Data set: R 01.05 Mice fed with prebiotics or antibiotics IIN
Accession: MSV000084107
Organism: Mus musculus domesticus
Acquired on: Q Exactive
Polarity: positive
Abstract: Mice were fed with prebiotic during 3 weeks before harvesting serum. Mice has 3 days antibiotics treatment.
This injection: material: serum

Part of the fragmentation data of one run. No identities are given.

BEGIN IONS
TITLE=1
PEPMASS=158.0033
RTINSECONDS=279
53.0395 2
55.9354 8
58.0662 2
78.9978 18
95.0498 2
95.0861 3
97.0083 59
106.9925 46
112.0764 2
112.1125 5
117.9602 2
120.0239 2
125.0030 100
130.0082 4
130.0655 35
132.0812 2
141.0185 2
148.0185 5
END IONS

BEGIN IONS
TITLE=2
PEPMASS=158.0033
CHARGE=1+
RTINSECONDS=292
55.9353 6
56.0505 2
78.9980 13
79.0023 2
95.0862 6
97.0083 65
106.9925 50
112.0763 2
112.1126 4
117.9600 2
120.0241 3
125.0029 100
128.9511 2
130.0083 6
130.0657 3
141.0183 3
148.0187 7
158.0035 1
END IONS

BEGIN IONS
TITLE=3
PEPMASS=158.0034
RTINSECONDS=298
53.0394 3
55.9353 6
58.0661 2
78.9978 15
95.0862 4
97.0083 64
106.9926 47
112.0767 2
112.1127 3
120.0241 3
125.0030 100
127.0072 2
130.0084 5
130.0653 3
141.0186 3
143.0730 2
148.0185 7
158.0031 3
END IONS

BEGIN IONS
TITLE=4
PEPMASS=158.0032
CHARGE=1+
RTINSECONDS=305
53.0396 2
55.9353 6
75.0214 2
78.9978 14
93.0375 2
93.0444 2
97.0083 68
106.9925 43
112.0766 2
112.1127 2
113.0236 2
120.0239 5
125.0030 100
130.0083 5
130.0662 2
141.0182 3
148.0189 9
158.0033 3
END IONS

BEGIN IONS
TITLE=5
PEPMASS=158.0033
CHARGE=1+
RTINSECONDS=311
53.0395 3
55.9352 4
58.0659 2
60.0453 4
60.9874 2
78.9978 16
86.0972 3
88.0400 14
95.0863 2
97.0083 70
106.9926 53
112.0760 3
120.0240 6
125.0030 100
130.0083 8
141.0187 4
148.0192 9
158.0037 2
END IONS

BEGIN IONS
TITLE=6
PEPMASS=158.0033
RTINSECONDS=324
55.9353 3
56.0502 2
57.0707 2
58.0660 2
63.0454 1
78.9978 13
95.0491 2
95.0861 2
97.0083 61
106.9925 39
112.0762 2
120.0240 4
125.0029 100
130.0082 5
130.0652 5
141.0186 2
148.0189 11
158.0029 2
END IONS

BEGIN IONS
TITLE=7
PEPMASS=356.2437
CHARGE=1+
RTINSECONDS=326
56.0503 5
67.9796 14
84.0815 34
87.0450 9
98.0608 6
112.1123 9
126.0917 43
128.0857 4
180.9659 5
208.1336 9
226.1439 15
226.1808 15
338.2339 13
356.2430 100
END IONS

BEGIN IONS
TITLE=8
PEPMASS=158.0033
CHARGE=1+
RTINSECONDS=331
51.9284 2
54.9121 2
55.9353 3
56.0505 2
67.9215 2
78.9978 18
95.0862 2
97.0083 67
106.9925 48
112.0764 4
117.9601 3
120.0239 7
125.0029 100
130.0079 9
130.0650 2
141.0179 4
148.0191 15
149.9637 2
END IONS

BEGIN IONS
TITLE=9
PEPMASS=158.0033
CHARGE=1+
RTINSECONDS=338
53.0394 2
55.9354 3
70.0661 2
78.9979 19
97.0083 66
102.0916 2
106.9925 49
112.0760 2
112.1353 2
120.0239 6
125.0029 100
130.0083 9
130.0650 3
148.0188 12
158.0039 4
END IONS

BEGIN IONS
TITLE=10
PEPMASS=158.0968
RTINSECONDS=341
55.0827 2
55.9353 4
67.0552 2
72.0812 2
78.9978 19
97.0083 68
106.9925 44
112.0764 2
112.1125 6
117.9596 4
120.0239 6
125.0030 100
128.0558 2
130.0082 11
130.0657 3
141.0184 7
148.0191 12
158.0967 91
END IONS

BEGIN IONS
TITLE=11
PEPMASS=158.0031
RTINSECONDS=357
53.0394 2
55.9354 2
56.0504 2
58.0661 2
68.0640 5
68.0676 2
78.9977 16
97.0083 66
106.9925 49
112.0763 2
112.1126 3
120.0246 4
125.0029 100
130.0085 10
141.0186 4
143.0133 2
148.0186 11
158.0031 3
END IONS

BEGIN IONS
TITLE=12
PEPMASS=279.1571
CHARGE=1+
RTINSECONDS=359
57.0708 8
61.8939 3
105.9197 3
111.9924 3
149.0231 20
176.1284 3
279.1571 100
END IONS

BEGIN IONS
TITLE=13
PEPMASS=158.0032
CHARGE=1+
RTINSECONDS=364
53.0395 2
55.9351 3
56.0505 2
60.9874 2
68.0630 4
68.0666 3
78.9977 14
97.0083 71
106.9926 43
120.0241 7
125.0030 100
130.0084 10
130.0659 3
132.8738 2
141.0184 3
148.0186 11
158.0025 2
END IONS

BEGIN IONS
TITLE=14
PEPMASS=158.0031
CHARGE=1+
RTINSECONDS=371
55.9350 2
78.9980 14
95.0861 3
97.0083 67
106.9925 42
112.1132 2
117.9601 2
120.0241 6
125.0029 100
130.0087 10
130.0655 2
140.0709 2
141.0183 5
148.0187 12
158.0032 2
END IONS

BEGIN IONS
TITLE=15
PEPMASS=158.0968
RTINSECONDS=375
55.9354 4
56.0502 2
58.0659 3
72.0452 2
78.9980 15
96.8834 2
97.0083 70
106.9925 48
112.1129 3
113.0240 2
117.9600 3
120.0240 7
125.0030 95
130.0085 10
130.0650 2
141.0187 6
148.0184 12
158.0968 100
END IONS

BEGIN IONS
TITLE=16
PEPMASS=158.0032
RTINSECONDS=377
55.9353 3
68.0662 3
68.0694 2
76.9337 2
78.9978 17
97.0083 68
102.0129 2
106.9925 47
117.9600 3
120.0240 7
125.0029 100
130.0084 11
130.0658 2
140.0703 2
141.0186 4
148.0186 13
158.0035 3
END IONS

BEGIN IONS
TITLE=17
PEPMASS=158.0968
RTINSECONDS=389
51.0261 2
55.9352 3
56.0504 3
58.0661 4
78.9980 15
97.0083 57
106.9925 42
112.0764 3
112.1123 3
120.0243 8
125.0029 87
130.0083 9
141.0185 6
148.0190 15
158.0968 100
END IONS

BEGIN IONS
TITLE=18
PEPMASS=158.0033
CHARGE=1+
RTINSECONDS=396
55.9352 3
58.0661 2
76.9341 2
78.9979 14
84.0810 3
97.0083 70
100.0684 2
106.9926 50
112.0766 4
117.9600 2
120.0240 7
125.0029 100
130.0085 11
141.0185 3
148.0192 16
158.0040 3
END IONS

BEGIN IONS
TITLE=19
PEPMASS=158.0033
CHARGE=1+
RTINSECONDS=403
55.9353 4
67.0636 2
69.0707 2
70.0657 3
78.9978 16
95.0860 3
97.0083 64
106.9925 38
112.0766 2
112.1126 3
115.9651 2
120.0239 7
125.0029 100
130.0085 12
133.1072 2
141.0188 7
148.0186 17
158.0027 3
END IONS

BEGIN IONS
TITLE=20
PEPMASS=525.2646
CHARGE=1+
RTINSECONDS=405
67.0550 10
79.0551 6
81.0706 14
91.0551 8
93.0708 12
95.0863 7
104.1076 7
105.0707 14
107.0865 8
119.0864 11
133.1011 10
159.1172 8
161.1332 9
184.0743 11
443.2384 12
461.2503 15
498.5433 6
525.2645 100
END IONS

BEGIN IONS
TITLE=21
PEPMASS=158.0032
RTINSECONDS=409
53.0397 3
55.9352 3
60.0748 2
78.9979 14
95.0863 2
97.0083 66
106.9926 41
112.0765 4
115.9288 2
117.9604 2
120.0242 7
125.0029 100
130.0085 9
141.0187 6
148.0188 15
158.0032 5
END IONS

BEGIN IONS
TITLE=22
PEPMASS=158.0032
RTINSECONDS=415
55.9352 4
78.9978 15
95.0499 2
95.0863 2
97.0083 76
106.9925 43
112.0763 4
112.1125 2
120.0239 8
125.0029 100
130.0083 10
141.0186 3
148.0184 15
END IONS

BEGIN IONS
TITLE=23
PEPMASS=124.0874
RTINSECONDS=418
56.0113 10
68.0504 8
96.0452 27
112.0397 60
124.0874 100
END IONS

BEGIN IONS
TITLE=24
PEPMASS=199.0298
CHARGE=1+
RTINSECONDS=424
55.0551 3
55.9353 8
74.0973 32
78.9979 10
81.0706 2
93.0373 3
97.0083 32
100.0764 5
106.9926 53
120.0240 2
125.0030 100
128.9512 7
130.0082 9
146.9617 4
148.0191 7
158.0032 52
158.9617 2
176.0139 24
END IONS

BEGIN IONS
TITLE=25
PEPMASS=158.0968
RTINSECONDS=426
55.9353 5
60.9875 3
76.9336 3
78.9978 19
97.0083 70
106.9926 43
112.0760 2
112.1123 3
113.0233 2
117.9598 2
120.0240 7
125.0030 100
130.0082 11
130.0860 2
138.1398 2
141.0186 7
148.0189 17
158.0968 100
END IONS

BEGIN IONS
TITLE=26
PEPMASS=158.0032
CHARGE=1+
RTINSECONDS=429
55.9354 3
58.0659 4
63.0027 2
73.0958 2
78.9979 17
84.0815 2
97.0083 70
106.9925 52
112.0763 3
112.1124 3
117.9599 2
120.0241 9
125.0030 100
130.0085 10
141.0183 5
148.0187 13
END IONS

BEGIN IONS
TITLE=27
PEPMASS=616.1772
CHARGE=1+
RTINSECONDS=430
88.9286 3
162.9942 3
165.1946 3
298.0601 3
483.1291 4
497.1423 16
498.1515 48
557.1653 57
616.1770 100
END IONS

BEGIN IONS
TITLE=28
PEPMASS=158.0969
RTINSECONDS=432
55.0552 2
55.9353 4
58.0660 3
72.0453 3
76.9337 3
78.9979 12
97.0083 60
102.0558 2
106.9927 43
112.1129 3
117.9601 3
120.0239 7
125.0030 88
130.0078 10
130.0663 3
141.0185 8
148.0189 12
158.0968 100
END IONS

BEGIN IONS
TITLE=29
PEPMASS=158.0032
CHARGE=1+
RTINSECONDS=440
53.0395 2
55.9354 3
56.0502 2
58.0659 3
60.9876 2
78.9980 17
97.0083 64
106.9925 43
112.0764 4
120.0240 11
125.0030 100
130.0086 12
130.0663 2
141.0187 6
148.0189 14
149.0213 2
END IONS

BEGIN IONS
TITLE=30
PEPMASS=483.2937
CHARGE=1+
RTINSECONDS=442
106.0360 5
115.0374 5
126.0223 7
153.1778 4
164.0809 6
347.2996 7
391.2477 10
461.8692 6
465.2877 11
483.2945 100
END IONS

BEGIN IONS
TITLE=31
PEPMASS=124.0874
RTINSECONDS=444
96.0453 20
112.0401 39
124.0875 100
END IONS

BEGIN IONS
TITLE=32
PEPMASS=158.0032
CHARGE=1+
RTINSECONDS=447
55.9353 5
57.0709 2
70.0659 2
78.9979 17
97.0084 66
106.9926 46
112.0761 4
120.0243 9
125.0030 100
130.0085 13
130.0658 3
141.0188 3
148.0189 15
158.0034 2
END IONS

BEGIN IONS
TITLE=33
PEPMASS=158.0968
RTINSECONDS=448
53.0394 2
55.9353 4
56.0504 3
58.0659 2
72.0816 2
78.9978 14
97.0083 67
106.9926 46
112.0762 4
112.1125 2
117.9600 3
120.0241 8
125.0030 100
130.0084 12
130.0648 2
141.0184 7
148.0187 18
158.0968 95
END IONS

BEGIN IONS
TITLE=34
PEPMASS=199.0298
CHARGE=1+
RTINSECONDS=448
55.0552 4
55.9354 8
68.9242 3
72.0454 2
74.0973 33
78.9979 15
83.0862 3
97.0083 34
100.0766 4
106.9926 62
120.0239 3
125.0029 100
128.9510 8
130.0083 10
146.9615 5
148.0191 11
158.0032 52
176.0137 27
END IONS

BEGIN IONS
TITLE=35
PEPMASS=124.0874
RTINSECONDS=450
59.9410 8
96.0451 18
112.0400 40
124.0874 100
END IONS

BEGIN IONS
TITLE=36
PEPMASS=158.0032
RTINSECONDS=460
55.9352 3
57.0707 3
58.0658 2
60.9874 2
78.9978 16
95.0498 3
97.0083 69
102.0920 5
106.9925 49
112.0767 2
112.1129 3
113.0055 2
120.0241 9
125.0029 100
130.0083 11
141.0187 4
148.0186 14
158.0033 5
END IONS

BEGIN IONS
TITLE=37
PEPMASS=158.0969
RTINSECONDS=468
53.0396 2
55.9352 5
58.0658 3
76.9339 2
78.9978 16
97.0083 71
102.0920 3
106.9926 41
117.9600 3
120.0239 10
125.0029 100
130.0081 11
141.0185 8
148.0186 18
158.0968 99
END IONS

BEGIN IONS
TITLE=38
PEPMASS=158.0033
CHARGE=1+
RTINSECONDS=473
55.9353 3
58.0660 3
68.9949 2
78.9978 17
97.0083 69
106.9926 45
112.0761 3
112.1123 3
120.0242 9
125.0029 100
130.0081 11
141.0183 4
148.0187 16
158.0031 5
END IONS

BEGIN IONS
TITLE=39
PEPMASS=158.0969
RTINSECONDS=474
52.9974 2
55.9354 6
67.0551 2
78.9978 14
97.0083 70
106.9926 48
112.1131 3
112.9048 2
117.9597 3
120.0243 8
125.0030 100
130.0087 12
131.0826 2
141.0184 7
148.0191 18
158.0968 91
END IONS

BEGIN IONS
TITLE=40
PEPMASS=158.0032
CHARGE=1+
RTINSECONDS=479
55.9354 4
56.0505 2
57.0707 2
58.0659 4
69.0707 2
78.9980 15
97.0083 65
106.9926 45
112.0763 3
112.1130 3
120.0240 8
125.0030 100
128.9504 2
130.0083 10
141.0188 4
143.0400 2
148.0191 12
158.0038 3
END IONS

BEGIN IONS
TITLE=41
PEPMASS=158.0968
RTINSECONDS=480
55.9353 4
57.0708 3
72.0453 2
72.0817 2
76.9339 2
78.9978 15
95.0501 2
97.0083 67
102.0917 3
106.9925 47
117.9598 3
120.0240 9
125.0029 100
130.0085 12
141.0185 9
143.0144 2
148.0189 19
158.0967 100
END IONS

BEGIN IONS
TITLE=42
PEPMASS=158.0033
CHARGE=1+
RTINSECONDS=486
55.9353 4
58.0659 2
60.9269 2
69.0057 2
78.9979 14
97.0083 66
102.0921 3
106.9926 45
117.9604 2
120.0240 8
125.0030 100
128.9525 2
130.0083 14
130.0658 3
141.0185 2
148.0187 17
END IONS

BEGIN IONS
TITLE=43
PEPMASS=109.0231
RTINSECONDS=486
54.0092 31
55.8986 32
67.0553 100
68.0504 49
72.9380 35
81.0709 44
END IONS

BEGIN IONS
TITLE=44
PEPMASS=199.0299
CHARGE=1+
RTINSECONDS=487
55.9353 9
69.0707 3
74.0973 26
78.9979 14
81.0707 3
97.0083 34
100.0765 5
106.9926 54
120.0244 3
125.0030 100
128.9511 8
130.0082 7
135.9458 3
146.9617 4
148.0188 11
158.0032 52
158.9617 5
176.0139 26
END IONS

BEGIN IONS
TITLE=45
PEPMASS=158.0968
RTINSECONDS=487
53.0394 2
55.9352 5
56.0503 2
58.0660 3
69.0706 2
78.9979 17
95.0867 2
97.0083 64
102.0919 3
106.9925 47
112.0763 4
117.9599 2
120.0238 8
125.0030 97
130.0086 13
141.0186 6
148.0186 16
158.0968 100
END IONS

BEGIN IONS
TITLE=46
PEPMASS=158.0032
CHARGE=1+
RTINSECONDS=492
53.0395 3
55.9352 3
58.0659 4
60.9875 2
69.0052 3
75.9359 2
78.9979 13
97.0083 71
102.0922 4
106.9925 49
112.0762 4
120.0239 9
125.0029 100
130.0083 17
140.0712 2
141.0183 7
148.0188 16
158.0030 4
END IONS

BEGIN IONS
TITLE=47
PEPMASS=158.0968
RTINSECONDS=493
54.9127 2
55.9352 6
56.0504 3
58.0660 2
60.9876 2
78.9978 16
97.0083 66
98.0782 2
106.9926 43
112.1129 2
117.9600 4
120.0240 8
125.0030 95
130.0085 11
141.0183 8
148.0187 16
158.0968 100
END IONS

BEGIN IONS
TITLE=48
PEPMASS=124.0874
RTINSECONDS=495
50.0728 7
96.0453 22
112.0399 57
124.0874 100
END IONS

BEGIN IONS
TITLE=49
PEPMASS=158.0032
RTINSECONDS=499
55.9352 4
58.0660 3
67.0552 2
78.9978 13
97.0083 69
106.9925 48
112.0762 4
117.9594 2
120.0240 8
125.0030 100
130.0083 12
141.0190 4
148.0189 13
158.0034 3
END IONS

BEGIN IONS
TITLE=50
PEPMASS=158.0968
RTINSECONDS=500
53.0394 2
55.9352 3
57.0709 3
58.0659 3
60.9876 2
78.9979 14
97.0083 69
102.0142 2
106.9926 41
112.0762 3
112.1122 3
117.9601 2
120.0243 7
125.0029 93
130.0083 14
141.0186 9
148.0188 16
158.0968 100
END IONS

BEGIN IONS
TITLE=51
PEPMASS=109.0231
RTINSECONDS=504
67.0550 100
78.8884 53
83.0566 44
END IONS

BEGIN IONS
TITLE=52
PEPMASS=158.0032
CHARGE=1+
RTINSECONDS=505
53.0394 2
55.9354 3
56.0505 3
78.9979 13
97.0083 66
106.9926 45
112.0763 4
120.0242 8
125.0030 100
130.0084 11
141.0186 5
143.0734 2
148.0187 13
158.0035 4
END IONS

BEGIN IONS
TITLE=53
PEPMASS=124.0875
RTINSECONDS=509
96.0451 27
112.0397 49
124.0873 100
END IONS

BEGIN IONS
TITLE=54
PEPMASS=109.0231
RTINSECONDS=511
67.0551 100
68.0504 91
69.9529 41
72.9381 51
81.0712 45
83.0963 37
END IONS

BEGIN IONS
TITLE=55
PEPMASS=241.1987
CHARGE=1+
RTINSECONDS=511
55.0551 7
57.0711 7
63.9509 4
75.0270 40
89.9267 4
93.0374 100
116.0533 29
222.2581 4
241.1981 35
END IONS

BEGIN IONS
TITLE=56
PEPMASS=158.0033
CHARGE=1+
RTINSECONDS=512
55.9353 4
56.0503 2
58.0659 3
70.0661 3
76.9340 2
78.9979 16
81.0306 2
97.0083 67
102.0922 3
106.9926 50
117.9602 3
120.0241 12
124.1503 2
125.0030 100
130.0088 15
141.0186 3
148.0185 19
158.0040 3
END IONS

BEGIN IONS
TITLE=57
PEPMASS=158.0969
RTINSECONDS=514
55.9353 5
58.0661 3
61.9911 2
72.0813 2
78.9978 18
81.9980 2
97.0083 62
106.9926 36
112.0761 3
112.1127 2
113.0234 2
117.9600 4
120.0243 7
125.0030 89
130.0084 12
141.0184 9
148.0189 15
158.0968 100
END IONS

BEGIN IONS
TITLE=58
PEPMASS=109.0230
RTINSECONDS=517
67.0552 100
68.0504 65
72.9381 58
74.0584 33
END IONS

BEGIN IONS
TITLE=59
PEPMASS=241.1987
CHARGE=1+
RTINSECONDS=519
57.0707 7
69.0709 5
75.0270 37
78.0801 3
81.0011 4
93.0374 100
116.0532 24
200.2008 7
241.1989 26
END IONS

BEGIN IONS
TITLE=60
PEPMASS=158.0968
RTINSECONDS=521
55.9352 7
58.0660 3
76.9340 2
78.9978 15
97.0083 69
106.9926 43
112.1123 4
113.0243 4
117.9598 4
120.0242 8
125.0030 96
130.0082 12
141.0187 8
146.9615 2
148.0188 17
158.0968 100
END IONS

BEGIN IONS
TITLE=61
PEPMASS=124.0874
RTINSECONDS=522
96.0450 18
112.0398 46
124.0872 100
END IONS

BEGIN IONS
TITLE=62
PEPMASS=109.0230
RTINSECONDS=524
67.0552 100
68.0505 33
72.9381 51
80.1043 31
81.0707 30
90.9486 33
END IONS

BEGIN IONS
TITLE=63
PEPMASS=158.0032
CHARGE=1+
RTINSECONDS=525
53.0395 2
55.9352 5
61.9531 2
69.0709 2
74.9382 2
76.9332 2
78.9978 14
97.0083 68
106.9926 40
112.0761 3
120.0239 10
125.0029 100
130.0085 10
141.0184 6
141.0902 2
148.0188 14
158.0039 3
END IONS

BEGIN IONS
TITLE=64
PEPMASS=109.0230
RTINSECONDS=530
55.9351 26
67.0552 100
68.0504 59
86.0074 37
END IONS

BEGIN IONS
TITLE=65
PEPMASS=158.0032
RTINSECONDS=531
55.9352 4
58.0661 3
67.9830 8
70.0657 2
78.9978 17
97.0083 72
106.9925 53
112.0765 4
112.1125 3
115.9643 2
120.0243 8
125.0030 100
128.9507 2
130.0081 12
141.0179 3
148.0190 21
158.0031 3
END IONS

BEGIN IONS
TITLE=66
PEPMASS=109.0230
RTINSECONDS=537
67.0551 100
68.0503 68
72.9380 64
81.0708 45
90.9483 42
102.0903 37
END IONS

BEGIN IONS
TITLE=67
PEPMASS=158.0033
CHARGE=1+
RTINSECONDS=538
53.0396 2
55.9353 3
58.0660 3
78.9978 21
84.0817 3
95.0497 3
97.0083 70
102.0927 3
106.9926 46
112.0759 4
112.1130 2
113.0237 2
120.0240 10
125.0030 100
130.0084 13
141.0182 4
148.0191 17
158.0039 3
END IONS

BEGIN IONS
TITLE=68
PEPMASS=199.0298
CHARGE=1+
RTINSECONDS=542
55.0552 2
55.9353 11
74.0973 29
78.9979 14
88.9693 2
97.0083 34
100.0764 5
106.9926 59
120.0242 3
125.0030 100
128.9513 9
130.0084 12
135.9459 3
146.9613 4
148.0187 11
158.0033 57
158.9624 3
176.0138 25
END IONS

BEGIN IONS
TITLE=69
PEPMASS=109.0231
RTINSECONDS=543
67.0551 95
68.0505 100
71.9409 67
72.9380 70
81.0707 79
END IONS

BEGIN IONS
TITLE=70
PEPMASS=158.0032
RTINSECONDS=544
55.9352 4
58.0658 3
78.9979 16
97.0082 73
102.0924 2
106.0634 2
106.9926 49
112.1133 2
117.9601 3
120.0240 8
125.0030 100
130.0085 16
141.0186 5
148.0187 20
158.0030 4
END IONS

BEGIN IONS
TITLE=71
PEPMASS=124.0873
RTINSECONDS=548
68.0503 9
96.0451 12
112.0399 39
124.0873 100
END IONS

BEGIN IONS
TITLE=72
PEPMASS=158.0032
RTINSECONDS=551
55.9353 4
57.0709 2
76.9336 3
78.9978 17
86.0971 2
95.0860 2
97.0083 63
106.9926 47
112.0762 4
112.1128 3
117.9596 3
120.0244 11
125.0030 100
130.0084 14
141.0186 4
148.0189 23
158.0033 4
END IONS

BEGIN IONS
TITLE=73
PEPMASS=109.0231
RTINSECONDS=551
67.0552 100
72.9381 83
END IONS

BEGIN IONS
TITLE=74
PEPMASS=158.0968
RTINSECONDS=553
55.9352 5
74.9383 2
78.9978 15
87.0157 2
97.0083 51
102.0135 2
102.0920 3
106.9925 40
112.0764 4
112.1129 2
117.9597 3
120.0241 8
125.0030 72
130.0081 9
130.0658 2
141.0183 6
148.0190 16
158.0968 100
END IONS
